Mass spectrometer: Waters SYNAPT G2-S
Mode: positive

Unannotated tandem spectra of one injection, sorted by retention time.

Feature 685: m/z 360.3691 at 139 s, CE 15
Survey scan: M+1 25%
MZ, intensity
91.054, 183
92.058, 17
109.895, 13
255.152, 13
268.304, 542
268.796, 13
269.308, 126
360.369, 999

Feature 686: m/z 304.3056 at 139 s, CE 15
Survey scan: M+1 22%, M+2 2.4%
MZ, intensity
91.054, 114
91.058, 35
92.061, 17
94.006, 18
94.081, 17
202.780, 20
212.242, 338
213.240, 64
213.249, 28
223.942, 21
225.012, 21
230.255, 28
234.055, 21
240.928, 19
264.955, 18
267.000, 19
267.005, 23
304.306, 999

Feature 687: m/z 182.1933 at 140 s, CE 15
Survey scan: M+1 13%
MZ, intensity
56.057, 842
98.047, 470
99.968, 588
99.977, 568
101.952, 353
124.075, 294
126.007, 568
138.070, 490
140.122, 999

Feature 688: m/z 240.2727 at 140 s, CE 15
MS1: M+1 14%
MZ, intensity
98.973, 16
129.071, 18
173.087, 44
212.069, 21
213.038, 20
240.272, 999

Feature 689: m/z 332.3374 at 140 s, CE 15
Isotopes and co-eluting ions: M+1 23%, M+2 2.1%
MZ, intensity
91.055, 170
92.058, 9
240.273, 413
241.276, 63
332.337, 999

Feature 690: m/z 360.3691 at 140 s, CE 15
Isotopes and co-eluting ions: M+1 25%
MZ, intensity
58.066, 13
91.055, 78
92.061, 25
193.103, 11
263.127, 11
268.304, 473
269.308, 87
357.131, 12
360.369, 999

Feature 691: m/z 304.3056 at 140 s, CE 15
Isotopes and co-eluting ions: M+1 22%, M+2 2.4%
MZ, intensity
52.953, 30
58.067, 19
65.038, 17
91.054, 281
92.060, 36
92.110, 13
164.965, 14
175.977, 14
176.992, 26
194.877, 12
212.241, 580
213.245, 46
222.939, 15
224.027, 20
230.255, 21
304.307, 999

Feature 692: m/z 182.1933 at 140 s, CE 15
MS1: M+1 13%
MZ, intensity
82.014, 224
82.996, 277
83.060, 367
98.975, 630
110.071, 230
124.023, 174
124.027, 359
125.026, 215
142.038, 999
153.117, 415
182.190, 796
182.196, 917

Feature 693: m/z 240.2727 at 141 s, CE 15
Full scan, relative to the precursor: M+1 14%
MZ, intensity
72.082, 48
97.991, 32
99.982, 30
140.093, 70
157.106, 38
191.003, 45
191.042, 33
193.072, 41
221.207, 25
228.183, 54
240.273, 999

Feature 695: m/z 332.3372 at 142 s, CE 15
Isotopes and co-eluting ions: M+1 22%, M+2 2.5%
MZ, intensity
91.055, 125
92.059, 9
240.273, 429
241.277, 71
332.336, 999

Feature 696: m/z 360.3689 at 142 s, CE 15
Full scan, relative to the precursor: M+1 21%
MZ, intensity
58.066, 8
91.056, 139
268.305, 396
269.307, 115
316.188, 10
360.369, 999

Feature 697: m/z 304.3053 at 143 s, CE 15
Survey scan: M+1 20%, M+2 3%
MZ, intensity
58.066, 41
58.072, 19
65.040, 20
91.056, 195
92.059, 32
155.019, 28
160.811, 24
165.133, 24
212.240, 679
213.227, 21
213.246, 108
214.249, 22
234.095, 22
248.192, 19
253.004, 19
260.771, 29
265.022, 35
304.306, 999

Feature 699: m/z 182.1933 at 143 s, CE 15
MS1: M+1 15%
MZ, intensity
55.956, 112
71.952, 328
77.940, 120
82.999, 368
83.086, 464
94.067, 224
98.976, 312
99.981, 416
121.005, 112
143.088, 328
153.117, 143
156.068, 320
182.191, 999

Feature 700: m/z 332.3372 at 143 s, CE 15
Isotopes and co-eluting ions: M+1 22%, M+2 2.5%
MZ, intensity
91.055, 158
92.058, 7
240.273, 373
241.275, 57
332.337, 999

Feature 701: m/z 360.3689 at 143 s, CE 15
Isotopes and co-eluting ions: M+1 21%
MZ, intensity
91.055, 115
92.059, 14
119.087, 10
268.304, 515
269.307, 60
351.409, 18
360.368, 999

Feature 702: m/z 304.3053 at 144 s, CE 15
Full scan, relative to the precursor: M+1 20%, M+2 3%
MZ, intensity
65.038, 14
91.055, 110
92.062, 25
119.031, 23
141.165, 16
168.117, 14
187.109, 19
212.240, 472
213.244, 47
214.192, 11
224.912, 25
225.009, 29
237.176, 25
239.135, 30
247.102, 21
248.991, 15
304.306, 999

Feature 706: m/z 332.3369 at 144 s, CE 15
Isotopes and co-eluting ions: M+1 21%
MZ, intensity
91.055, 172
92.059, 22
240.272, 396
241.276, 68
242.278, 9
332.337, 999

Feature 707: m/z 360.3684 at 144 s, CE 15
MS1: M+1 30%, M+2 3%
MZ, intensity
91.055, 111
92.056, 5
101.949, 9
164.107, 7
192.873, 12
233.290, 6
249.948, 5
268.304, 213
268.850, 16
268.916, 5
269.308, 62
269.318, 17
270.310, 14
286.325, 9
344.910, 7
360.369, 999

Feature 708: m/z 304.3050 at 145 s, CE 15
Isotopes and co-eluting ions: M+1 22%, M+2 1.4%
MZ, intensity
91.056, 238
92.058, 37
119.093, 47
149.095, 16
151.101, 22
173.899, 23
177.115, 13
177.990, 12
194.091, 26
201.016, 14
209.013, 19
212.242, 353
213.174, 18
213.247, 60
221.121, 17
225.016, 14
285.175, 16
304.304, 999

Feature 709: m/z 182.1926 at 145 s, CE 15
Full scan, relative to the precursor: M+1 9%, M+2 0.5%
MZ, intensity
55.054, 74
82.999, 116
98.964, 137
98.975, 227
100.115, 238
101.120, 206
122.083, 100
128.062, 79
142.032, 88
142.036, 135
167.995, 137
182.194, 999

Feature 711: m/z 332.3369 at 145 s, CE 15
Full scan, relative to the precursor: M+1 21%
MZ, intensity
65.038, 8
91.055, 144
92.058, 9
240.272, 391
241.275, 59
332.337, 999

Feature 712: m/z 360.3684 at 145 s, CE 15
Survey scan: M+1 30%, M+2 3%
MZ, intensity
91.055, 116
147.086, 9
215.093, 9
268.304, 360
268.792, 11
269.305, 29
269.309, 72
343.018, 10
360.368, 999

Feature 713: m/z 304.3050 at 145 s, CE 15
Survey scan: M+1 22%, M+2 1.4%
MZ, intensity
58.066, 23
91.055, 261
92.059, 40
110.098, 20
122.088, 20
169.871, 26
178.967, 45
202.084, 39
205.017, 32
205.166, 24
212.240, 429
213.240, 41
213.249, 29
231.257, 20
249.989, 27
253.974, 23
264.124, 20
304.304, 999

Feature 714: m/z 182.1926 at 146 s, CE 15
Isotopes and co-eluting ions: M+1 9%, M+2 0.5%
MZ, intensity
82.998, 802
100.114, 333
101.953, 290
124.024, 171
138.068, 367
140.082, 203
155.119, 376
159.842, 615
167.082, 154
168.074, 623
182.193, 999

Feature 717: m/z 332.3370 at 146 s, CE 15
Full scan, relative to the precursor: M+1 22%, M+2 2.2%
MZ, intensity
91.055, 156
92.058, 13
240.272, 467
241.275, 60
332.337, 999

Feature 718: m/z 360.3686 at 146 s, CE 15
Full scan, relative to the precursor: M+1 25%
MZ, intensity
65.040, 12
91.055, 64
91.058, 22
168.075, 12
173.137, 9
268.304, 400
269.310, 64
270.313, 10
275.981, 13
298.937, 10
304.272, 8
315.205, 10
346.221, 9
360.369, 999

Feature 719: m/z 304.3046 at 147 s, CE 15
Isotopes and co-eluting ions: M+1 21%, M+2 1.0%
MZ, intensity
58.062, 25
79.872, 27
91.056, 255
162.093, 28
176.970, 35
212.239, 416
212.248, 53
213.243, 70
213.250, 41
214.247, 16
232.133, 15
232.763, 21
245.961, 16
248.999, 16
250.968, 15
262.075, 23
267.009, 21
304.306, 999

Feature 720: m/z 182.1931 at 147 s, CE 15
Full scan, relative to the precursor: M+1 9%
MZ, intensity
82.998, 119
83.086, 365
94.067, 205
98.976, 314
98.980, 304
100.117, 325
101.950, 190
124.025, 182
137.109, 111
141.924, 365
182.191, 999

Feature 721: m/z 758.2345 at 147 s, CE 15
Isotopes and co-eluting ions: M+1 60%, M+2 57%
MZ, intensity
147.068, 234
207.036, 281
221.088, 555
267.002, 225
281.056, 999
282.056, 334
283.051, 125
341.024, 728
342.021, 244
355.073, 157
355.081, 124
415.042, 143
429.099, 160
472.940, 109
503.116, 220
505.115, 122
758.228, 301
758.241, 496

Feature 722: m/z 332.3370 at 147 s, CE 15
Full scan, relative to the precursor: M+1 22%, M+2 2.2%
MZ, intensity
58.066, 8
91.055, 131
92.058, 18
240.273, 375
241.277, 50
332.338, 999
